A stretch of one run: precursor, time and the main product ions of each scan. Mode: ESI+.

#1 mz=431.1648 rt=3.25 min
153.0633:27 168.0876:36 183.1114:999 184.1147:108 431.1648:138

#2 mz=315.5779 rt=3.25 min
121.0649:147 124.0848:119 137.0552:217 149.0606:342 165.0550:999 175.0360:394 207.0633:556 241.0402:159 259.0472:131 276.0666:128 280.0223:186 295.0657:260 298.0365:296 304.0710:489

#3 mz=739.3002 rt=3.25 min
127.0373:236 161.0966:419 165.0874:619 175.0385:245 207.0620:767 207.1003:826 225.1098:443 351.1357:266 355.1158:304 369.1523:639 495.1833:752 513.1964:632 531.2092:999 532.2095:326

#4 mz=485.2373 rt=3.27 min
121.1001:58 123.1145:63 127.1104:62 135.1150:112 147.0428:146 163.1080:55 217.1583:73 219.1726:999 220.1728:116 237.1855:67 249.0603:114 483.0945:56 483.2198:90 485.2385:513

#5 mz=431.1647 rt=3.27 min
150.1062:36 153.0642:114 167.0673:33 168.0840:40 183.0472:33 183.1112:999 184.1188:88 207.0688:43 224.1046:42 242.1094:34 252.0990:54 272.0941:37 429.2145:39 431.1680:241

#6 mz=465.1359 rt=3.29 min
127.0370:31 147.1151:33 185.0957:29 201.1617:64 207.0656:49 216.0760:56 217.0829:65 227.0500:32 271.0412:70 379.1336:57 421.1395:169 422.1561:48 463.2752:35 465.1355:999

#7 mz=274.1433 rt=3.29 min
144.0792:298 146.0649:106 146.9958:97 162.0501:97 170.9665:94 172.0755:191 180.0684:94 202.0884:748 220.1035:100 226.0830:128 252.9670:157 256.1373:338 263.0827:97 274.1421:999

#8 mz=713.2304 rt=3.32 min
147.0422:45 165.0546:45 175.0372:143 183.0640:344 184.0676:36 207.0641:999 208.0679:112 351.1072:32 369.1173:197 370.1191:28

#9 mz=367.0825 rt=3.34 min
135.0802:53 147.0439:64 175.0389:252 177.0528:108 187.0368:99 203.0681:999 204.0746:164 207.0620:204 245.0784:277 246.0815:77 264.0984:79 273.1035:103 315.0911:95 367.0834:55

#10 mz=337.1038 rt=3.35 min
137.0513:95 159.0862:91 175.0375:131 177.0498:118 207.0504:114 213.0577:85 233.0758:242 268.9937:131 272.3226:98 293.0894:153 294.9307:104 313.0703:127 320.1556:111 337.1045:999

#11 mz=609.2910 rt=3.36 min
185.0782:171 207.0636:371 327.1917:104 407.2203:138 425.2306:295 435.2215:109 443.2419:242 453.2305:229 471.2351:461 472.2440:118 489.2471:999 490.2515:256 549.2642:185 550.2750:118

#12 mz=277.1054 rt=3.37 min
131.0498:77 138.0166:84 170.0599:77 179.0505:68 203.0267:128 205.0468:68 207.0748:77 229.0470:94 234.9534:217 236.9487:75 244.0768:80 257.1337:92 259.0976:109 277.1075:999

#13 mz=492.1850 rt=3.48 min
134.0563:70 177.0559:48 188.0691:896 189.0723:112 202.0863:45 203.0657:68 211.0746:58 229.0268:35 229.0881:88 244.1308:999 245.1372:176 249.0560:36 315.0650:31 319.0484:36

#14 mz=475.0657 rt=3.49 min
175.0392:76 187.0379:37 203.0683:228 227.0699:23 229.0870:36 245.0810:56 267.0625:171 268.0635:42 285.0714:107 286.0739:37 343.0602:49 371.0570:63 459.2734:54 475.0660:999

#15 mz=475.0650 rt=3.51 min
126.9996:45 171.0797:43 175.0370:100 203.0678:198 204.0736:37 207.0629:35 213.0935:36 229.0911:61 267.0616:162 285.0682:108 307.0674:40 371.0482:75 441.2586:42 475.0667:999

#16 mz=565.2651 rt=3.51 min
109.1020:138 167.0688:422 169.1015:205 179.0710:150 207.0681:357 219.0990:176 441.2236:340 445.2139:142 459.2374:999 469.2182:307 487.2318:292 519.2556:502 547.2590:164 562.1735:157

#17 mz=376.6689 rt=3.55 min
184.0643:17 190.0864:24 207.0514:15 215.1027:17 279.1157:22 292.1290:25 325.1541:17 340.6566:29 341.1599:34 354.6540:275 355.1572:165 355.6560:31 367.6675:23 376.6679:999

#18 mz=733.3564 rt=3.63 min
169.1326:286 197.1278:185 340.6570:124 354.6542:456 355.1571:221 376.6679:911 377.1685:343 664.3412:300 692.3379:898 693.3391:231 708.3676:224 714.3820:999 715.3831:389 733.3564:859

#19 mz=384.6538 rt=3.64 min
86.8943:129 105.0320:999 106.0386:98 136.0732:98 207.0656:186 221.0766:166 255.0352:98 268.1201:177 331.1292:183 332.1294:208 338.0504:104 363.1369:200 383.0717:104 383.1185:158

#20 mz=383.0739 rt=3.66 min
105.0328:999 179.0750:191 195.0182:218 207.0679:200 219.0194:178 246.1504:160 299.1383:164 305.1153:151 318.1882:155 322.1203:493 331.1306:564 338.2317:155 371.1847:169 383.0771:284

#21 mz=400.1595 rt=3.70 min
106.0640:26 121.0260:24 134.0582:999 135.0621:87 152.0693:169 296.1113:183 297.1168:50 317.1774:21 400.1627:316

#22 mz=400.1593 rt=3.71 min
134.0590:999 135.0639:52 145.0477:25 152.0682:82 223.0882:28 274.1547:24 295.0875:25 296.1127:179 297.1247:36 314.1280:53 331.1728:28 349.0779:23 398.1848:34 400.1610:229

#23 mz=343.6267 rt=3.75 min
98.9724:266 116.9873:207 220.0913:210 229.0983:325 238.0989:343 241.1050:237 250.1040:496 256.0947:298 259.1077:999 268.1161:347 272.0940:259 280.1169:449 289.1198:444 308.1575:194

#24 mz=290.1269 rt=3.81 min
130.0637:365 162.0589:166 164.0999:128 189.0543:103 199.0852:138 213.0768:99 216.0914:106 233.0652:145 233.1008:163 236.0677:156 258.0425:120 278.3204:128 288.1577:120 290.1295:999

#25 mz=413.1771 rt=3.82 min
137.1262:57 187.0962:95 196.0714:54 201.1620:54 207.0625:117 218.0886:52 227.0813:67 228.0885:95 267.1185:78 335.0851:55 339.1242:77 344.1031:54 355.3342:55 413.1739:999

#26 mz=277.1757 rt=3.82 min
130.0614:113 136.0049:124 141.0674:189 145.0613:109 163.0713:120 183.0867:102 186.0687:127 192.9329:98 201.0710:113 219.0927:156 225.0447:124 236.9425:102 257.0923:105 277.1761:999

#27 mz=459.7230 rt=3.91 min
171.0811:32 224.0671:24 265.1229:24 323.1076:30 358.1201:31 374.6942:33 379.1458:29 396.6953:25 397.2051:46 410.1961:39 445.7264:74 446.2237:36 446.7327:26 459.7235:999

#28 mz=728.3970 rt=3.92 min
207.0612:61 224.1062:72 242.1138:67 339.1644:52 377.1789:63 474.2345:130 502.2350:79 523.2977:55 587.3240:64 615.3136:139 616.3206:70 700.3970:102 701.4036:63 728.3991:999

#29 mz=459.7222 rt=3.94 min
150.0616:34 175.0328:55 215.9987:28 266.0540:27 313.1277:38 316.6624:30 323.1095:27 327.1527:36 353.6607:29 399.1122:29 445.7235:81 446.2258:31 450.7073:53 459.7239:999

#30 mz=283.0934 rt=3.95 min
139.0371:72 143.0884:97 144.0894:78 198.1333:92 212.9545:78 213.0388:308 214.0553:83 217.1155:72 227.0743:186 261.1199:114 266.1628:69 277.1207:128 281.1512:80 283.0933:999

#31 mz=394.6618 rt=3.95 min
203.1476:95 215.0570:122 215.0754:95 234.1126:133 249.0575:106 249.1173:150 251.1074:106 261.1172:106 270.1393:307 279.1439:999 280.1478:181 301.1405:110 322.1402:232 329.1442:115

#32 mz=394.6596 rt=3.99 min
105.0152:161 207.0642:177 219.0030:169 237.0219:284 270.1445:161 307.0636:169 310.0733:219 322.0853:165 322.1422:207 340.1148:930 341.1209:219 352.0868:999 381.1080:161 392.1204:158

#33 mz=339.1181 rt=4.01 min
98.9769:90 180.0806:69 203.1446:73 207.0766:90 257.0597:88 262.1180:64 264.0728:76 275.0042:69 287.1721:95 296.9116:80 337.1013:651 337.1599:66 337.2321:76 339.1197:999

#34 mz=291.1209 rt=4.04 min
93.0679:69 131.9287:85 159.0440:107 162.0540:62 171.0784:62 175.0428:85 180.1063:66 203.0320:64 213.0271:71 218.0595:126 233.0796:88 243.0697:62 269.0223:64 291.1243:999

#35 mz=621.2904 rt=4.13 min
147.0431:151 245.1172:99 353.2141:183 355.1895:96 363.1927:96 379.2411:96 391.1170:90 399.2172:505 406.2103:90 423.2098:134 441.2284:446 459.2328:999 460.2357:140 621.2872:219

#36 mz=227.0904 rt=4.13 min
147.0454:93 148.0499:266 149.0672:126 179.0346:101 183.1496:148 184.9712:170 194.0560:233 197.0416:361 201.0575:129 209.0813:370 212.0687:126 213.0515:367 213.0845:120 227.0882:999

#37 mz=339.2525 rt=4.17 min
119.0818:210 121.0006:90 161.1304:999 169.1122:93 179.1419:254 191.0706:270 192.9770:90 201.1633:237 203.0306:101 219.1698:295 320.1463:104 321.2319:90 337.1031:440 339.2503:688

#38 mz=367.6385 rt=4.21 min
98.9757:624 143.0795:161 158.9939:182 159.1163:182 177.0057:735 187.1063:157 219.0209:439 281.1233:307 307.1187:806 316.1256:999 317.1157:193 324.1185:385 325.1313:410 338.3214:182

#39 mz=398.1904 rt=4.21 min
229.1129:17 320.1660:18 366.6708:18 369.6829:17 375.1799:23 375.6811:18 376.1900:22 381.1790:22 383.1784:63 384.1935:42 389.1854:129 389.6701:62 390.1829:16 398.1885:999

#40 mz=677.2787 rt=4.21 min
207.0659:243 242.1138:56 345.1440:53 394.2046:53 398.1953:111 435.1562:61 462.0789:53 525.2590:58 659.2687:80 661.2889:54 674.2704:94 674.7703:57 675.2666:270 677.2799:999

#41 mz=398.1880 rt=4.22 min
206.0674:16 293.1418:16 328.1516:18 369.1906:21 375.1884:40 375.6795:21 376.1815:20 383.1791:45 384.1904:35 384.6976:21 389.1819:56 389.6800:110 390.1875:42 398.1887:999

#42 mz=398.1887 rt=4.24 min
229.1079:41 241.1251:29 284.1366:37 293.1394:29 307.1413:39 369.1820:27 376.6791:25 381.1609:24 383.1818:72 384.1985:42 389.1882:164 389.6782:81 390.1851:58 398.1892:999

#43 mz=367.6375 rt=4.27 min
85.0297:156 174.9674:210 177.0035:196 192.9796:169 195.0220:146 203.0521:152 207.0616:278 312.2192:149 316.0908:159 316.1230:342 325.1061:183 346.1129:315 347.1227:447 355.1129:999

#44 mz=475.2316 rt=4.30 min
134.0576:369 147.0444:286 161.0585:93 199.1448:100 353.1726:177 354.1764:85 371.1844:345 372.1833:83 415.2148:999 416.2175:183 417.2147:136 472.1511:123 472.2162:144 475.2328:959

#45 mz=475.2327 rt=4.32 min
91.0531:201 134.0600:999 135.0634:251 147.0429:625 177.1353:262 211.1100:251 217.1306:228 277.0461:216 371.1836:548 415.2088:740 472.2280:945 473.1714:262 473.2280:679 475.2380:659

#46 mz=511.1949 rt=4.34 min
123.0485:94 161.0591:269 164.0796:116 211.0791:99 253.1260:94 271.1354:120 281.0805:118 289.0528:215 341.2195:156 471.1986:302 481.7091:102 491.2298:180 509.2397:465 511.1941:999

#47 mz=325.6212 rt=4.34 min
145.0520:179 179.0711:238 213.0906:259 225.0815:298 237.1105:204 242.0891:204 250.1279:208 258.3120:174 260.0967:310 270.0883:179 282.0852:298 291.0970:999 303.1055:230 323.1536:217

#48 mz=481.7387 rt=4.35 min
305.1118:39 311.1426:30 338.1416:39 349.1763:31 381.1808:31 458.7314:52 466.7333:54 467.2311:35 467.7317:51 472.7323:160 473.2379:78 474.2424:34 474.7423:33 481.7375:999

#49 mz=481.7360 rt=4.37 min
251.0888:19 251.1205:18 296.1155:27 325.1256:18 348.1590:18 418.1861:18 458.7321:82 466.7299:64 467.2371:24 467.7408:27 472.7316:152 473.2350:65 474.7272:26 481.7361:999

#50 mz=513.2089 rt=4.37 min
121.0970:28 147.0428:68 203.0646:67 268.0649:49 429.6725:30 459.1698:31 477.6734:28 478.2348:38 479.2841:33 482.2408:57 492.5211:31 492.6918:30 511.1378:169 513.2089:999

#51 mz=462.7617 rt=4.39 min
86.0950:999 87.1005:93 233.1304:103 242.1069:102 252.1320:79 261.1230:85 339.1656:106 340.1717:70 356.6949:86 397.2108:79 413.2314:182 413.7338:72 424.2584:94 452.2458:73

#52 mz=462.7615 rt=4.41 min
86.0948:999 136.0734:129 207.0639:81 337.1011:78 339.1654:168 381.2274:149 381.7591:85 406.2113:220 413.7310:136 414.7366:80 424.2513:97 445.7097:80 452.2394:101 462.7635:161

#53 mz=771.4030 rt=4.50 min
159.0907:156 229.1174:72 272.1753:82 282.1770:57 286.1438:82 355.1627:108 454.2315:99 472.2218:87 473.2275:68 640.3035:73 658.3204:128 753.4026:147 754.3985:60 771.4034:999

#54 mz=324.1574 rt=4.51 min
105.0316:981 109.1030:90 123.1289:114 126.1020:102 160.0982:105 193.0775:120 198.0706:102 229.1312:114 255.0720:114 261.0562:93 285.1169:126 295.0875:123 322.2651:144 324.1530:999

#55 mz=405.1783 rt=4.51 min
130.0599:37 156.0339:42 265.0781:40 270.1012:45 305.1207:37 311.1156:42 313.7537:44 345.6535:44 348.6565:54 350.1560:41 382.8691:39 383.9979:40 390.3099:50 405.1813:999

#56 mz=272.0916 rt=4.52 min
154.0150:114 167.0776:114 173.0793:90 193.0870:90 202.0831:110 211.0615:82 215.0328:121 224.0994:106 229.0651:219 245.0461:86 248.0214:94 249.0010:106 256.1403:86 272.0896:999

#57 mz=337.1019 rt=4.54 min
85.0618:85 144.0446:70 159.1234:78 185.0984:85 226.0940:88 253.2566:80 258.9059:73 264.8826:73 285.0661:100 294.0735:90 294.9194:83 299.9034:78 306.1632:78 337.1045:999

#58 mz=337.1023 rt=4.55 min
181.0915:67 207.0471:83 263.0915:72 272.0983:67 276.9113:67 282.0878:121 292.0781:70 294.0760:94 294.9145:88 295.0656:91 304.0968:70 308.8900:83 319.2296:86 337.1054:999

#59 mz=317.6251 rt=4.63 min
97.9898:124 212.1060:124 217.0981:179 221.0923:149 229.0961:402 238.1004:571 243.0949:210 247.1033:145 252.1010:377 265.0900:173 283.1006:999 284.1133:133 295.1052:275 297.1174:137

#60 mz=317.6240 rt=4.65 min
193.0548:96 208.0926:130 217.0741:100 217.0973:131 221.0953:109 229.0954:301 234.0891:160 238.1050:255 239.0981:146 243.0948:266 247.1106:126 252.0990:167 261.1114:99 283.1008:999

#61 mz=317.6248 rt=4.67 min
116.0059:398 171.0487:331 208.0899:489 217.0990:367 217.1187:637 230.0984:377 238.1030:999 243.0919:892 247.1074:362 252.0964:662 265.0884:418 274.0921:398 282.0877:469 283.0965:861

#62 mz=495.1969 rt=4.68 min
140.0762:94 195.0901:74 202.0793:76 240.8739:78 253.1239:100 258.1204:76 272.0516:177 384.1766:70 445.1272:70 457.1663:80 458.1658:100 458.3449:84 493.1998:68 495.1993:999

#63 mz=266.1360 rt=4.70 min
86.0217:596 105.0301:105 105.0454:112 144.0813:501 178.0782:102 180.0624:999 181.0428:95 181.0786:161 197.0031:105 223.9075:77 231.0517:88 241.9285:105 262.9202:116 266.1351:564

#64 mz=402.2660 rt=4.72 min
81.0714:29 95.0840:20 119.0163:108 119.0855:21 137.0258:999 138.0284:40 139.0249:32 163.1488:33 203.1784:106 245.0901:22 319.1153:20 371.1889:21

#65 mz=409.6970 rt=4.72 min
130.0628:166 282.1390:18 303.1517:19 318.1195:23 330.6560:19 339.1592:25 360.1813:31 367.1699:24 374.6827:24 387.1877:19 395.7010:33 396.2046:18 407.2430:21 409.6982:999

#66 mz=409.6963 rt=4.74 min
98.9709:31 189.0485:47 212.0245:33 260.0962:31 336.1562:35 346.1721:35 349.0597:34 360.1729:36 374.1816:71 374.6979:35 388.7302:33 391.1380:42 407.2316:73 409.6973:999

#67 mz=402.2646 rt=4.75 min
81.0694:35 109.1019:41 119.0133:108 133.0975:40 137.0252:999 138.0293:82 139.0219:80 163.1463:103 182.0833:58 203.1801:190 221.1971:70 292.2023:35 322.1181:38 402.2595:61

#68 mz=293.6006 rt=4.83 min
82.9787:105 95.0114:137 132.0907:112 148.9751:105 175.0367:156 176.0402:115 199.0967:105 219.1397:121 245.1474:118 247.1665:115 250.0154:115 259.1050:118 268.0966:144 282.0963:999

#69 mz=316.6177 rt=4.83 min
95.0125:62 119.0860:45 161.0698:40 215.0776:64 237.0714:50 268.0965:92 273.0883:230 282.0436:43 282.0930:999 283.0956:51 285.0993:42 291.1015:90 292.1298:50 294.0999:280

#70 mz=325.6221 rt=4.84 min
95.0873:260 105.0332:361 113.9598:319 193.0346:277 206.0540:294 237.0683:269 239.0771:285 245.0677:277 253.0811:285 271.0986:403 273.0934:369 282.0975:999 294.0996:529 313.0984:512

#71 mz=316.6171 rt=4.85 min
95.0120:53 149.0568:57 199.0770:36 202.0736:33 215.0836:37 229.0815:44 238.0895:33 260.0942:77 268.0986:50 273.0914:105 282.0929:999 291.0962:49 294.1003:209 305.1013:82

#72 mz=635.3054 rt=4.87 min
145.1011:252 337.1765:268 355.1882:351 395.2180:219 405.2033:255 423.2153:353 441.2206:305 451.2125:393 469.2203:999 470.2222:426 487.2287:214 515.2626:337 529.2441:222 575.2827:263

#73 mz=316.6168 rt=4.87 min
84.9582:43 97.9917:46 149.0601:181 152.0515:44 197.0624:41 206.0820:71 207.0207:42 251.0957:44 273.0875:80 282.0936:999 284.0931:65 285.0991:57 294.1044:156 296.1002:48

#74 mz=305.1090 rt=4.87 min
117.0759:122 124.0838:193 189.0428:166 197.0097:122 233.0699:139 244.0568:230 258.0784:169 259.0907:132 260.0921:119 282.0901:257 287.0708:250 288.0811:715 294.1060:169 303.1052:999

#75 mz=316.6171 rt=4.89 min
85.9743:210 149.0590:917 186.1010:205 197.8216:187 199.0688:187 204.1848:315 214.0737:234 214.0957:181 273.0898:216 282.0936:999 283.0984:327 291.0970:193 305.1644:187 307.6649:315

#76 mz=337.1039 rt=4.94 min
155.0873:271 198.0585:304 199.1225:282 202.0405:391 206.0980:282 226.0844:999 231.9352:348 245.1204:326 283.0483:315 291.8939:413 296.9091:337 297.9733:358 305.0232:358 335.1847:304

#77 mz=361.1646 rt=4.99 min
204.0669:101 217.0482:110 232.0386:141 233.0422:999 234.0438:93 247.0600:411 248.0641:145 258.1100:278 259.0950:315 273.1166:160 289.1067:999 290.1098:145 315.1564:317 361.1621:505

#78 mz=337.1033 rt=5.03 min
98.9736:82 161.1314:85 195.0997:111 210.1180:74 247.0274:80 282.1154:74 294.9165:117 295.9906:72 310.8985:114 312.9224:122 324.0980:77 333.2160:95 335.2578:72 337.1024:999

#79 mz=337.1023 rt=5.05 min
98.9807:76 101.0667:62 161.1332:98 229.0901:70 235.1717:78 283.9407:62 291.0388:66 291.0765:68 295.9099:87 304.0793:68 312.9244:66 334.8470:83 335.2218:110 337.1060:999

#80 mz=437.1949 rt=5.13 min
155.0852:150 170.1028:129 183.1145:163 186.1022:123 207.1213:129 217.1019:123 273.1259:139 281.1220:191 303.1804:157 313.1758:215 377.1482:189 378.1706:129 391.1908:239 437.1935:999

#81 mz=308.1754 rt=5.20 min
134.0588:829 135.0598:52 144.0765:122 165.1002:110 175.1199:50 189.0682:31 195.0277:34 198.0616:36 201.1051:54 224.0822:29 227.0674:29 277.0896:37 288.8454:31 308.1741:999

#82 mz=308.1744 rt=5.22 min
98.0945:24 116.0465:47 134.0583:999 135.0608:43 144.0793:187 165.1003:41 175.1155:31 218.9969:24 233.0871:25 244.0956:53 276.9317:43 284.0474:26 296.1042:24 308.1760:615

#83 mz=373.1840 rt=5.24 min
83.0480:56 111.0424:66 112.0442:67 129.0520:97 169.0839:59 187.0957:344 188.0980:121 245.1389:125 275.0890:93 332.1863:53 353.2746:61 371.1434:93 371.3705:61 373.1859:999

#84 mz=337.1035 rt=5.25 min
159.1123:79 161.0050:56 170.0744:59 212.0796:59 215.0697:56 221.0643:56 241.0520:78 306.2766:63 308.9093:73 312.9221:110 335.1858:68 335.2360:59 335.3647:56 337.1040:999

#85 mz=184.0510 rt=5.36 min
129.0652:66 131.9676:59 143.0143:100 152.0300:152 156.1367:144 159.9693:110 161.0382:125 164.0366:68 170.0412:999 171.1557:61 173.0454:98 179.0437:449 182.0489:201 184.0522:124

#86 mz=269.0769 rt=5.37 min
155.0888:409 177.8916:227 185.0573:528 211.0731:403 213.0545:511 229.0869:335 230.0836:363 248.0264:255 251.0632:999 258.0911:261 266.0669:919 266.1440:233 266.7667:363 267.0613:278

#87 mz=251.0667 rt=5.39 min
250.9981:6 251.0671:999

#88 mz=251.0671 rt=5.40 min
250.1428:5 251.0131:19 251.0669:999

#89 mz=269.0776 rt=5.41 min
119.0867:205 139.0529:205 185.0607:472 211.0816:335 213.0538:496 229.0803:565 248.9995:205 249.0484:230 250.0582:298 251.0691:769 256.0888:211 258.0650:248 266.0691:999 267.0607:478

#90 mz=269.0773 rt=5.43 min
170.0348:292 183.0788:327 213.0491:292 229.0877:451 233.0645:283 246.1262:256 251.0641:707 253.0774:248 258.0799:300 259.0759:371 266.0635:999 267.0392:265 267.1946:274 267.2458:256

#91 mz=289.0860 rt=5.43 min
175.0369:28 183.0796:30 185.0600:45 211.0733:30 213.0541:81 229.0854:205 251.0683:171 257.0630:112 266.0707:568 275.0748:999 276.0768:27 278.0834:44 284.0781:29 285.0443:33

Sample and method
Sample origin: Citrus sinensis
Instrument: maXis 4G
Preparation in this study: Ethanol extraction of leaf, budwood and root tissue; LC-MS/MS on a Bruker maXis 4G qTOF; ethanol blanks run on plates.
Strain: Temple scion
Genotype: rootstock Cleopatra Mandarin
Extract: ethanol
Setting: orchard grove
Material: Leaf
Disease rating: 3
Project: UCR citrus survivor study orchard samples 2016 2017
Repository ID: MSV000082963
